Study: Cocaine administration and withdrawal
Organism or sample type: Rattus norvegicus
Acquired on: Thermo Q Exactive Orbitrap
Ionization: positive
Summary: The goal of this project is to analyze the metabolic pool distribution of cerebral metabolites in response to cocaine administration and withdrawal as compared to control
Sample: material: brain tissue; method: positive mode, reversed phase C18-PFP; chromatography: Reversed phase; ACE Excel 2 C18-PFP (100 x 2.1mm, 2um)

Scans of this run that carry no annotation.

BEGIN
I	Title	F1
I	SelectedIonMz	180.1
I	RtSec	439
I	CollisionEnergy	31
m/z 163.1 (100)
m/z 134.1 (99)
m/z 133.1 (75)
m/z 162.0 (53)
m/z 151.0 (32)
m/z 152.1 (28)
m/z 135.1 (24)
m/z 161.2 (19)
m/z 153.2 (6)
m/z 105.1 (4)
m/z 132.1 (4)
m/z 138.1 (3)
m/z 123.1 (3)
m/z 145.0 (3)
m/z 112.1 (2)
m/z 121.2 (2)
m/z 137.1 (2)
m/z 149.1 (2)
m/z 120.2 (2)
m/z 165.1 (2)
m/z 144.2 (2)
m/z 147.0 (2)
END

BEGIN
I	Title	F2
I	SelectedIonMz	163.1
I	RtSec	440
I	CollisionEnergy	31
m/z 107.1 (100)
m/z 146.0 (46)
m/z 89.1 (29)
m/z 145.1 (29)
m/z 117.1 (15)
m/z 119.0 (8)
m/z 135.0 (8)
m/z 101.2 (6)
m/z 144.0 (6)
m/z 132.0 (5)
m/z 147.1 (5)
m/z 121.1 (4)
m/z 136.0 (4)
m/z 134.1 (4)
m/z 105.1 (3)
m/z 127.0 (3)
m/z 100.6 (3)
m/z 118.2 (3)
m/z 116.2 (3)
m/z 131.1 (3)
m/z 103.2 (2)
m/z 91.1 (2)
END

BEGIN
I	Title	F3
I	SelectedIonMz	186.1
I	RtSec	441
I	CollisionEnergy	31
m/z 170.0 (100)
m/z 169.1 (93)
m/z 167.1 (46)
m/z 168.3 (29)
m/z 110.1 (23)
m/z 123.2 (20)
m/z 143.0 (19)
m/z 151.2 (13)
m/z 120.0 (12)
m/z 139.2 (10)
m/z 104.1 (10)
m/z 157.1 (9)
m/z 95.1 (9)
m/z 140.1 (6)
m/z 149.1 (4)
m/z 77.0 (4)
m/z 158.2 (4)
m/z 150.5 (4)
m/z 111.2 (3)
m/z 125.1 (3)
m/z 138.1 (3)
m/z 141.1 (2)
END

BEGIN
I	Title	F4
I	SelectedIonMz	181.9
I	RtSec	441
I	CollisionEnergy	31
m/z 134.2 (100)
m/z 133.1 (49)
m/z 135.1 (41)
m/z 164.0 (38)
m/z 163.2 (15)
m/z 154.1 (9)
m/z 136.1 (6)
m/z 153.0 (4)
m/z 162.0 (3)
m/z 165.1 (3)
m/z 140.2 (2)
m/z 105.1 (2)
m/z 139.1 (2)
m/z 123.0 (2)
m/z 161.0 (1)
m/z 137.2 (1)
m/z 114.2 (1)
END

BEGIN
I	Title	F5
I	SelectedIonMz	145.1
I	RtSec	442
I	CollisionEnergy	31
m/z 127.1 (100)
m/z 99.2 (28)
m/z 85.1 (23)
m/z 102.0 (6)
m/z 126.0 (4)
m/z 98.1 (4)
m/z 103.2 (2)
m/z 86.2 (1)
m/z 117.1 (1)
m/z 109.2 (1)
m/z 84.2 (1)
m/z 115.2 (1)
END

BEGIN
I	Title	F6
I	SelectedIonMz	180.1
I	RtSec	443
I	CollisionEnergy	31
m/z 163.1 (100)
m/z 134.2 (80)
m/z 133.2 (65)
m/z 162.0 (56)
m/z 151.0 (34)
m/z 152.1 (27)
m/z 135.2 (21)
m/z 161.1 (16)
m/z 132.3 (9)
m/z 145.1 (4)
m/z 150.1 (4)
m/z 147.1 (4)
m/z 138.1 (3)
m/z 123.2 (3)
m/z 121.2 (3)
m/z 105.1 (3)
m/z 153.2 (3)
m/z 119.2 (3)
m/z 148.0 (3)
m/z 137.1 (2)
m/z 136.3 (2)
m/z 112.2 (2)
END

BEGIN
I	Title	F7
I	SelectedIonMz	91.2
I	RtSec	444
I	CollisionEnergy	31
m/z 73.2 (100)
m/z 91.5 (2)
m/z 59.2 (2)
m/z 75.2 (1)
END

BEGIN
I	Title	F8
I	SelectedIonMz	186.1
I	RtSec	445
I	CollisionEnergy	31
m/z 170.1 (100)
m/z 169.1 (90)
m/z 167.1 (62)
m/z 168.3 (35)
m/z 110.0 (29)
m/z 123.1 (21)
m/z 143.1 (16)
m/z 120.1 (13)
m/z 157.1 (13)
m/z 104.1 (12)
m/z 139.1 (12)
m/z 151.2 (11)
m/z 95.1 (9)
m/z 140.1 (7)
m/z 77.1 (6)
m/z 149.1 (5)
m/z 142.4 (4)
m/z 138.0 (3)
m/z 125.1 (3)
m/z 111.1 (3)
m/z 158.2 (3)
m/z 153.1 (3)
END

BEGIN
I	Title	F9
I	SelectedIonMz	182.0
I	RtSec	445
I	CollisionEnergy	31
m/z 134.2 (100)
m/z 133.1 (49)
m/z 135.1 (43)
m/z 164.0 (31)
m/z 163.2 (13)
m/z 154.1 (8)
m/z 136.1 (7)
m/z 105.2 (4)
m/z 162.0 (3)
m/z 153.1 (3)
m/z 140.1 (3)
m/z 165.1 (3)
m/z 160.9 (3)
m/z 123.2 (2)
m/z 149.0 (2)
m/z 139.2 (1)
m/z 121.1 (1)
END

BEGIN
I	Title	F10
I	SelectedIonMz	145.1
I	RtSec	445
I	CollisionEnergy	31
m/z 127.1 (100)
m/z 99.1 (28)
m/z 85.1 (23)
m/z 102.0 (4)
m/z 98.2 (3)
m/z 103.2 (3)
m/z 117.1 (2)
m/z 84.3 (2)
m/z 86.1 (1)
END

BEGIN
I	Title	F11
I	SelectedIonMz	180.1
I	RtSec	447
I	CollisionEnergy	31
m/z 163.0 (100)
m/z 134.1 (69)
m/z 133.1 (63)
m/z 162.0 (47)
m/z 151.0 (32)
m/z 152.1 (28)
m/z 135.1 (19)
m/z 161.2 (16)
m/z 132.2 (7)
m/z 146.9 (6)
m/z 105.1 (5)
m/z 145.1 (4)
m/z 150.2 (3)
m/z 153.1 (3)
m/z 123.1 (3)
m/z 147.9 (3)
m/z 121.2 (2)
m/z 149.1 (2)
m/z 137.1 (2)
m/z 120.1 (2)
m/z 165.1 (2)
m/z 119.2 (2)
END

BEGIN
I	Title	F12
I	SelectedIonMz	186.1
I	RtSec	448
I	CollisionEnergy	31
m/z 169.1 (100)
m/z 170.0 (95)
m/z 167.1 (53)
m/z 168.3 (34)
m/z 110.2 (26)
m/z 123.2 (21)
m/z 143.0 (18)
m/z 151.1 (14)
m/z 120.1 (13)
m/z 104.0 (10)
m/z 139.1 (9)
m/z 157.1 (9)
m/z 95.1 (8)
m/z 77.1 (7)
m/z 111.2 (5)
m/z 149.3 (5)
m/z 140.2 (4)
m/z 158.1 (3)
m/z 153.1 (3)
m/z 126.2 (3)
m/z 138.1 (3)
m/z 141.2 (3)
END

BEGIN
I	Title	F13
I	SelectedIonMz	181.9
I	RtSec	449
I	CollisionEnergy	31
m/z 134.1 (100)
m/z 133.1 (50)
m/z 135.1 (44)
m/z 164.0 (17)
m/z 163.1 (13)
m/z 154.1 (8)
m/z 136.1 (6)
m/z 149.0 (6)
m/z 153.1 (4)
m/z 162.0 (4)
m/z 123.2 (3)
m/z 121.2 (2)
m/z 161.0 (2)
m/z 140.1 (2)
m/z 165.0 (2)
m/z 139.1 (2)
m/z 150.1 (1)
END

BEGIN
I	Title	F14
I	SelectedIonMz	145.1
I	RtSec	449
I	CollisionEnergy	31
m/z 127.0 (100)
m/z 85.1 (27)
m/z 99.1 (25)
m/z 102.1 (5)
m/z 98.3 (4)
m/z 103.1 (3)
m/z 86.2 (2)
m/z 117.1 (1)
m/z 116.1 (1)
END
